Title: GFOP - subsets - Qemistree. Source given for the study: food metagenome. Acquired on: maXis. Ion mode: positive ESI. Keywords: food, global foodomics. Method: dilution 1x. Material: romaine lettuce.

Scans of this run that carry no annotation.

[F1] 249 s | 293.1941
strong (>30%): 135.0430 163.0395
medium (5-30%): 107.0485 117.0348 145.0290 164.0405 230.1064 248.1175
weak (<5%): 193.0744 212.0978

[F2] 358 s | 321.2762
strong (>30%): 209.1510
medium (5-30%): 127.0733 210.1534 321.2772
weak (<5%): 139.0740 163.0422

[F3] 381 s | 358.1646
strong (>30%): 149.0117 156.0364 167.0248 311.0631
medium (5-30%): 131.0013 158.9968 177.0060 277.1400 293.0544 335.1907

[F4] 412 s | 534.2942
strong (>30%): 261.2204 277.1378
medium (5-30%): 135.1178 156.0364 243.2083 278.1386 293.0558 311.0654 335.1873 534.2958

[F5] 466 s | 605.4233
strong (>30%): 605.4230
weak (<5%): 605.3270

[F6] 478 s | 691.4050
strong (>30%): 691.4043
medium (5-30%): 413.1790 519.2951
weak (<5%): 520.2906

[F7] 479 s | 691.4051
strong (>30%): 691.4026
medium (5-30%): 413.1779 519.2950
weak (<5%): 335.2594 337.1033 414.1856 520.2952

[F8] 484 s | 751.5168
strong (>30%): 751.5172
medium (5-30%): 749.3462

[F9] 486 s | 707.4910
strong (>30%): 707.4931
weak (<5%): 247.2091

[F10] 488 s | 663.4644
strong (>30%): 663.4661
medium (5-30%): 622.0246

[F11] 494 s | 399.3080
strong (>30%): 399.3081
medium (5-30%): 175.0158 231.0807
weak (<5%): 311.3024

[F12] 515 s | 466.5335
strong (>30%): 466.5347
weak (<5%): 287.0547

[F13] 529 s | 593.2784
strong (>30%): 593.2763
medium (5-30%): 533.2483 564.2310
weak (<5%): 534.2673

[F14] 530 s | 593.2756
strong (>30%): 593.2759
medium (5-30%): 533.2485 534.2551
weak (<5%): 337.0952

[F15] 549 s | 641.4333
strong (>30%): 641.4354
medium (5-30%): 117.0902 517.3782

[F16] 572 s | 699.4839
strong (>30%): 699.4763
medium (5-30%): 120.9656 148.9982 571.4691 574.4843 575.5112 577.5197 599.5076 603.5236
weak (<5%): 576.5073

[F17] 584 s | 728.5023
strong (>30%): 603.5291 728.4951
medium (5-30%): 148.9985 263.2419 337.1085 599.4967 604.5348 725.5145
weak (<5%): 601.5197

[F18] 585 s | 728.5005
strong (>30%): 603.5338 728.4958
medium (5-30%): 148.9999 337.1003 337.2755 599.5059 603.4820 604.5403
weak (<5%): 183.0442 341.3085

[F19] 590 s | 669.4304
strong (>30%): 669.4280
medium (5-30%): 87.0432 313.2555 337.1053 575.5079 622.0217 646.4296 646.9289 667.4088

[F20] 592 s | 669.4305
strong (>30%): 669.4264
medium (5-30%): 575.4998 646.4298 646.9355 667.4022

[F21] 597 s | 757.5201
strong (>30%): 757.5182
medium (5-30%): 184.0734 629.5502 631.5620 755.4556
weak (<5%): 183.0421 629.4388 630.5448 632.5789

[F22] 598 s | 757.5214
strong (>30%): 757.5172
medium (5-30%): 184.0741 629.4384 629.5508 631.5651 632.5658 755.4499
weak (<5%): 175.1341 185.0813 630.5444

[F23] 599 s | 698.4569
strong (>30%): 698.4493
medium (5-30%): 148.9963 551.4986 571.4677 573.4859 574.4875 575.5021 599.5005 675.4487
weak (<5%): 695.4706

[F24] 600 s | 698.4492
strong (>30%): 698.4508
medium (5-30%): 149.0003 551.5092 572.4722 573.4887 575.5031 576.5142 577.5196 597.4830 676.4514

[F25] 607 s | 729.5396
strong (>30%): 603.5349 604.5386 727.4703 727.9728
medium (5-30%): 148.9976 183.0415 600.5046 601.5172 605.5452 726.5099

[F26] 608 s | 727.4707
strong (>30%): 603.5319 727.4687
medium (5-30%): 148.9967 167.0104 337.2734 599.5051 600.5047 601.5197 604.5394 704.4728

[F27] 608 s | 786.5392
strong (>30%): 786.5372
medium (5-30%): 184.0744
weak (<5%): 157.1091 186.1193 337.1010 603.5367 659.5956

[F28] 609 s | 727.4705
strong (>30%): 727.4700
medium (5-30%): 148.9973 599.4987 600.5048 603.5372 604.5392 725.5013
weak (<5%): 598.4867 601.5208 704.4730

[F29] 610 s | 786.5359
strong (>30%): 786.5410
medium (5-30%): 184.0724
weak (<5%): 175.1352 447.2929 563.3633 603.5435

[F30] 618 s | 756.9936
strong (>30%): 756.9936
medium (5-30%): 184.0729 629.5521 631.5675 632.5632 733.9910 755.4548
weak (<5%): 313.2723 337.1040 630.5512

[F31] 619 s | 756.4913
strong (>30%): 756.4907
medium (5-30%): 629.5549 631.5623
weak (<5%): 184.0739 190.9005 417.2442 627.5236 630.5494 632.5707 753.5027

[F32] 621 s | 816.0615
strong (>30%): 816.0616
medium (5-30%): 337.1105 631.5636 814.5478
weak (<5%): 184.0775 338.1081 447.2930 505.3380 563.3856 632.5634

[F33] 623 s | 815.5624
strong (>30%): 815.5593
medium (5-30%): 631.5648
weak (<5%): 184.0749 337.1040 447.2878 563.3746 629.5492 632.5675 673.6121 687.6230

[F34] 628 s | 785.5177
strong (>30%): 785.5150
medium (5-30%): 184.0736
weak (<5%): 475.2914 533.3356 603.5303 762.5100

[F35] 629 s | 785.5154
strong (>30%): 785.5135
medium (5-30%): 184.0742 762.5199
weak (<5%): 87.0440 417.2479 591.3842 599.5062 763.0165 763.5169 783.5375

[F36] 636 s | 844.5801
strong (>30%): 844.5809
weak (<5%): 505.3294 506.3348 563.3777 599.4976 621.4182 679.4627

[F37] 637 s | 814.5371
strong (>30%): 814.5344
weak (<5%): 87.0421 140.0700 337.0995 475.2844 533.3336 592.3789 707.4492 791.5269 792.0334

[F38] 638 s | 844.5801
strong (>30%): 844.5814
medium (5-30%): 843.5644 844.0626
weak (<5%): 843.3990 843.4943 844.7585 844.9722

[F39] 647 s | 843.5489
strong (>30%): 843.5562
weak (<5%): 87.0446 184.0739 200.1229 229.1426 533.3296 591.3710 715.6642 820.5408 841.0813

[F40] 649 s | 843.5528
strong (>30%): 843.5554
weak (<5%): 87.0451 229.1424 418.2376 475.2811 591.3751 649.4141 707.4640 820.5527 821.0507

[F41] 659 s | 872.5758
strong (>30%): 872.5748
weak (<5%): 475.2892 534.3333 591.3622 649.4066 707.4626 824.4991 849.5861 850.0854 870.6146

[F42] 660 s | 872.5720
strong (>30%): 872.5743
weak (<5%): 229.1449 417.2519 475.2963 591.3792 649.4129 786.0211

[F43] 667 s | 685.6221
strong (>30%): 384.3285 386.3427
medium (5-30%): 105.0708 385.3303 387.3445 401.3506 403.3677 569.3202 647.3622 667.6178

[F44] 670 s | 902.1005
strong (>30%): 902.0967
weak (<5%): 115.0735 157.1207 417.2471 475.2990 533.3341 649.4172 707.4517 823.5422 899.6212

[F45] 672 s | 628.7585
strong (>30%): 628.7594
medium (5-30%): 625.3948

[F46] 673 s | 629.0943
strong (>30%): 629.0930
weak (<5%): 505.3357

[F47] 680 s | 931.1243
strong (>30%): 931.1187
weak (<5%): 417.2440 649.4155 707.4531 765.5051 823.5409 824.5374 928.1381 928.6417 929.1588

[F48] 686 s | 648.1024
strong (>30%): 648.1039
medium (5-30%): 337.1043 338.1042

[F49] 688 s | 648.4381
strong (>30%): 648.4390
medium (5-30%): 337.1019
weak (<5%): 338.1100 351.2212 632.0854

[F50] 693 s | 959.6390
strong (>30%): 959.6362
weak (<5%): 99.0837 157.1249 417.2506 591.3674 748.5432

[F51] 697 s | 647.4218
strong (>30%): 337.1042 647.4196
medium (5-30%): 331.2138

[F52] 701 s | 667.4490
strong (>30%): 667.4479
medium (5-30%): 651.4324 652.1047

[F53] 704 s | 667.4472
strong (>30%): 667.4496
medium (5-30%): 651.4296
weak (<5%): 452.2769 496.8394 651.7617

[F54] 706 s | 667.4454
strong (>30%): 667.4465
weak (<5%): 417.2564 447.2802 533.3132 651.4366 651.7712 652.0988 665.6063

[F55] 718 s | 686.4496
strong (>30%): 686.4493
medium (5-30%): 559.5104 670.7766
weak (<5%): 417.2501 481.8099 510.3341 671.1213 671.4485 671.7667

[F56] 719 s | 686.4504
strong (>30%): 686.4495
medium (5-30%): 670.7778
weak (<5%): 438.2991 452.2819 559.5169 671.1119 671.4534 683.3824

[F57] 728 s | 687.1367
strong (>30%): 687.1346
medium (5-30%): 685.4359
weak (<5%): 467.3009

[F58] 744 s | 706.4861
strong (>30%): 706.4792
weak (<5%): 337.1037

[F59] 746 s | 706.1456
strong (>30%): 706.1434
weak (<5%): 226.9529

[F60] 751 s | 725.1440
strong (>30%): 148.9968 723.4914 725.1467
medium (5-30%): 443.2521 575.5084 597.4910 599.5051 685.4313 721.4812 722.4791

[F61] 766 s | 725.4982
strong (>30%): 148.9968 575.5025 723.5013 725.4936
medium (5-30%): 576.5074 597.4773 599.4949 685.4352 686.4401 722.4854
